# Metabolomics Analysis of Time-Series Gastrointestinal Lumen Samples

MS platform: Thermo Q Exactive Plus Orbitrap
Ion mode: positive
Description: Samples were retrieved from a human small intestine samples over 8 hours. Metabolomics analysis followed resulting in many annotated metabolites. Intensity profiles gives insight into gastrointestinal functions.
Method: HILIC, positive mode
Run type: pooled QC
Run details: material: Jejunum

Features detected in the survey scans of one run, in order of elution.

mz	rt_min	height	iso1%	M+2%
142.004	11.41	2.7e5	-	-
75.100	11.42	1.1e6	-	-
116.107	11.42	6.9e5	-	-
118.065	11.43	2.2e6	-	-
111.092	11.44	1.5e6	-	-
118.087	11.45	2.7e6	7	-
77.039	11.45	2.2e6	-	-
60.045	11.45	7.5e5	-	-
96.081	11.45	2.9e5	-	-
61.040	11.46	4.9e5	-	-
84.960	11.47	1.7e6	-	-
142.004	11.47	2.7e5	-	-
60.045	11.48	9.1e5	-	-
95.049	11.48	9.4e5	-	-
60.045	11.51	7.8e5	5	-
77.039	11.52	2.2e6	9	-
84.960	11.52	1.5e6	-	-
101.079	11.52	5.4e5	-	-
160.023	11.52	4.6e5	-	-
214.081	11.53	1.5e6	-	-
60.045	11.53	9.1e5	4	-
95.049	11.53	8.7e5	-	-
79.021	11.54	4.1e5	-	-
231.112	11.54	2.6e5	-	-
118.065	11.55	1.9e6	-	-
61.040	11.55	5.8e5	-	-
214.037	11.56	4.1e5	-	-
111.092	11.59	1.3e6	-	-
77.039	11.60	2.3e6	-	-
84.960	11.60	1.4e6	-	-
88.076	11.61	2.6e6	-	-
214.150	11.62	5.9e5	-	-
113.108	11.62	2.6e6	-	-
88.112	11.62	7.0e5	-	-
95.049	11.63	9.9e5	-	-
60.045	11.63	9.4e5	-	-
61.040	11.63	5.8e5	-	-
91.095	11.63	2.5e5	-	-
88.076	11.64	2.5e6	-	-
77.039	11.64	2.2e6	-	-
142.004	11.64	2.4e5	-	-
141.959	11.65	1.8e6	3	-
84.960	11.65	1.3e6	-	-
214.071	11.66	4.1e5	-	-
118.065	11.66	2.2e6	-	-
125.987	11.66	1.0e6	-	-
60.045	11.66	8.4e5	-	-
159.970	11.67	5.9e5	-	-
214.113	11.67	2.8e5	-	-
102.128	11.70	2.6e6	-	-
111.092	11.70	1.4e6	-	-
182.986	11.70	1.2e6	-	-
84.960	11.71	1.3e6	-	-
214.033	11.73	8.0e5	-	-
113.964	11.73	4.2e5	-	-
214.151	11.73	4.1e5	-	-
77.039	11.73	2.4e6	-	-
141.959	11.73	1.7e6	3	-
214.148	11.73	8.0e5	-	-
88.112	11.73	7.2e5	-	-
214.075	11.73	6.8e5	-	-
118.065	11.74	1.8e6	-	-
231.112	11.74	3.2e5	-	-
84.960	11.75	1.2e6	-	-
97.969	11.75	2.9e5	-	-
259.148	11.75	2.3e6	-	-
60.045	11.75	7.7e5	-	-
75.100	11.76	1.3e6	-	-
135.102	11.76	9.4e5	-	-
158.962	11.77	4.4e5	-	-
214.102	11.77	1.1e6	-	-
141.959	11.78	1.7e6	-	-
214.071	11.78	3.6e5	-	-
95.049	11.79	9.6e5	-	-
214.145	11.79	6.5e5	-	-
100.112	11.79	4.5e5	-	-
118.065	11.81	1.8e6	-	-
142.004	11.81	2.6e5	-	-
73.084	11.81	3.7e5	-	-
60.045	11.82	7.5e5	-	-
214.101	11.83	1.2e6	-	-
111.092	11.84	1.6e6	-	-
84.960	11.84	1.1e6	-	-
214.030	11.85	5.9e5	-	-
260.152	11.85	3.4e5	-	-
102.128	11.86	2.4e6	-	-
77.039	11.89	2.2e6	-	-
116.107	11.89	7.4e5	-	-
118.065	11.91	1.6e6	-	-
95.049	11.91	9.8e5	-	-
118.065	11.92	2.2e6	-	-
146.981	11.92	4.3e5	-	-
114.092	11.93	6.0e5	-	-
77.039	11.93	2.3e6	-	-
95.049	11.94	9.5e5	-	-
214.030	11.95	4.7e5	-	-
75.100	11.95	1.2e6	-	-
118.087	11.97	2.2e6	-	-
60.045	11.97	8.1e5	-	-
113.108	11.97	2.5e6	-	-
214.150	11.97	6.5e5	-	-
214.036	11.97	5.9e5	-	-
214.068	11.97	2.5e5	-	-
77.039	12.00	2.2e6	-	-
214.146	12.00	7.6e5	-	-
214.102	12.00	1.3e6	-	-
97.969	12.00	2.4e5	-	-
118.065	12.01	2.0e6	-	-
111.092	12.01	1.4e6	-	-
122.097	12.01	7.9e5	-	-
157.134	12.01	3.0e5	-	-
60.045	12.01	8.4e5	-	-
118.065	12.03	2.4e6	-	-
88.076	12.04	2.7e6	-	-
114.111	12.05	2.7e5	-	-
77.039	12.06	2.3e6	-	-
75.100	12.06	1.3e6	-	-
114.092	12.06	6.9e5	-	-
77.039	12.07	2.1e6	8	-
111.092	12.09	1.4e6	-	-
141.959	12.09	1.4e6	-	-
214.148	12.10	7.6e5	-	-
214.029	12.10	3.7e5	-	-
122.097	12.11	7.8e5	-	-
88.076	12.12	2.8e6	-	-
95.049	12.12	9.3e5	-	-
60.045	12.12	8.1e5	-	-
96.081	12.14	3.0e5	-	-
214.036	12.14	4.9e5	-	-
95.049	12.15	8.1e5	-	-
116.107	12.16	7.3e5	-	-
60.045	12.16	8.2e5	-	-
114.092	12.18	7.0e5	-	-
338.343	12.18	5.9e5	-	-
135.102	12.20	1.0e6	-	-
142.004	12.21	2.5e5	-	-
77.039	12.21	2.2e6	-	-
60.045	12.22	8.1e5	-	-
111.092	12.24	1.5e6	-	-
383.401	12.24	5.1e5	-	-
102.128	12.25	2.5e6	-	-
114.092	12.25	6.6e5	-	-
214.035	12.25	5.5e5	8	-
118.065	12.27	2.6e6	-	-
118.087	12.28	2.1e6	-	-
95.049	12.29	8.5e5	-	-
60.045	12.29	7.9e5	-	-
88.112	12.30	7.4e5	-	-
61.040	12.30	5.0e5	-	-
122.097	12.31	8.9e5	-	-
73.084	12.31	3.4e5	-	-
214.035	12.33	6.5e5	-	-
77.039	12.35	2.2e6	-	-
95.049	12.35	8.3e5	-	-
83.061	12.35	4.2e5	-	-
122.097	12.36	8.7e5	-	-
114.111	12.36	2.5e5	-	-
214.030	12.37	7.3e5	-	-
146.981	12.38	3.6e5	-	-
77.039	12.38	2.3e6	-	-
214.035	12.39	7.4e5	-	-
60.045	12.41	7.7e5	-	-
214.150	12.42	6.6e5	-	-
101.079	12.42	5.9e5	-	-
231.112	12.43	3.0e5	-	-
135.102	12.45	9.3e5	-	-
114.092	12.45	7.1e5	-	-
84.960	12.45	5.4e5	-	-
118.087	12.46	1.9e6	-	-
95.049	12.46	7.7e5	-	-
88.112	12.46	5.9e5	-	-
214.032	12.47	8.0e5	-	-
141.959	12.47	8.8e5	-	-
77.039	12.48	2.3e6	-	-
116.107	12.48	7.8e5	-	-
111.092	12.49	1.5e6	-	-
102.128	12.50	2.5e6	-	-
75.100	12.50	1.2e6	-	-
100.112	12.50	3.8e5	-	-
141.959	12.51	8.2e5	-	-
60.045	12.52	7.7e5	-	-
116.107	12.52	6.7e5	-	-
101.079	12.52	5.5e5	-	-
141.959	12.53	7.8e5	-	-
95.049	12.54	7.3e5	12	-
122.097	12.55	1.0e6	-	-
77.039	12.56	2.3e6	-	-
118.087	12.56	2.0e6	-	-
214.147	12.56	7.8e5	-	-
75.100	12.57	1.0e6	-	-
60.045	12.57	6.9e5	-	-
142.004	12.58	2.5e5	-	-
114.092	12.58	6.6e5	-	-
118.087	12.60	1.9e6	-	-
139.123	12.60	1.3e6	-	-
83.061	12.60	4.6e5	-	-
145.170	12.60	4.5e5	-	-
135.102	12.62	7.6e5	-	-
214.144	12.62	4.1e5	-	-
185.165	12.62	2.4e5	-	-
